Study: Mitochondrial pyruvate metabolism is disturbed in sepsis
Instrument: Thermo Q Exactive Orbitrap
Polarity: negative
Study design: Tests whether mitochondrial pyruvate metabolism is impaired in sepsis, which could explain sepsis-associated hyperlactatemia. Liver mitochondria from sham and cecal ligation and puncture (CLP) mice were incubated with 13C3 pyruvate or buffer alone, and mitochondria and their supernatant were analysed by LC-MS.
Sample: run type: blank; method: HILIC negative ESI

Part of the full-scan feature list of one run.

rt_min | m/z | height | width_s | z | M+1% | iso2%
24.21 | 568.360 | 1.1e6 | 35 | - | - | -
24.22 | 342.154 | 2.3e6 | 13 | - | - | -
24.22 | 226.109 | 2.2e6 | 19 | - | - | -
24.22 | 294.981 | 1.3e6 | 11 | - | - | -
24.23 | 284.149 | 1.1e7 | 22 | - | - | -
24.23 | 226.180 | 2.6e6 | 17 | - | - | -
24.23 | 319.113 | 1.2e6 | 22 | - | - | -
24.24 | 540.365 | 3.4e6 | 20 | - | - | -
24.24 | 213.078 | 2.2e6 | 4 | - | - | -
24.24 | 340.138 | 1.6e6 | 10 | - | - | -
24.24 | 145.014 | 1.2e6 | 43 | - | - | -
24.25 | 512.334 | 1.1e7 | 16 | 1 | 28 | -
24.25 | 539.334 | 9.2e6 | 29 | - | - | -
24.25 | 536.370 | 3.1e6 | 15 | - | - | -
24.25 | 468.307 | 3.1e6 | 16 | 1 | 29 | -
24.26 | 301.175 | 1.7e6 | 24 | - | - | -
24.26 | 285.153 | 1.5e6 | 22 | - | - | -
24.27 | 274.165 | 3.3e6 | 17 | - | - | -
24.27 | 247.100 | 1.6e6 | 12 | - | - | -
24.27 | 322.131 | 1.3e6 | 30 | - | - | -
24.28 | 437.222 | 2.6e6 | 7 | - | - | -
24.28 | 368.170 | 1.9e6 | 14 | - | - | -
24.29 | 494.323 | 1.4e6 | 15 | - | - | -
24.30 | 273.145 | 1.5e6 | 19 | - | - | -
24.30 | 522.355 | 1.4e6 | 35 | - | - | -
24.31 | 359.217 | 1.1e6 | 15 | - | - | -
24.32 | 227.142 | 6.3e6 | 8 | - | - | -
24.32 | 102.028 | 2.0e6 | 14 | - | - | -
24.33 | 243.123 | 2.4e6 | 18 | - | - | -
24.34 | 571.324 | 2.5e6 | 18 | - | - | -
24.34 | 172.134 | 1.2e6 | 33 | - | - | -
24.34 | 314.215 | 1.1e6 | 43 | - | - | -
24.35 | 200.129 | 2.1e7 | 14 | 1 | 12 | -
24.35 | 285.181 | 4.9e6 | 28 | - | - | -
24.35 | 543.328 | 2.1e6 | 13 | - | - | -
24.35 | 345.201 | 1.5e6 | 24 | - | - | -
24.35 | 427.280 | 1.2e6 | 13 | - | - | -
24.38 | 73.031 | 1.2e6 | 9 | - | - | -
24.39 | 236.129 | 4.4e6 | 21 | - | - | -
24.39 | 510.391 | 2.1e6 | 24 | - | - | -
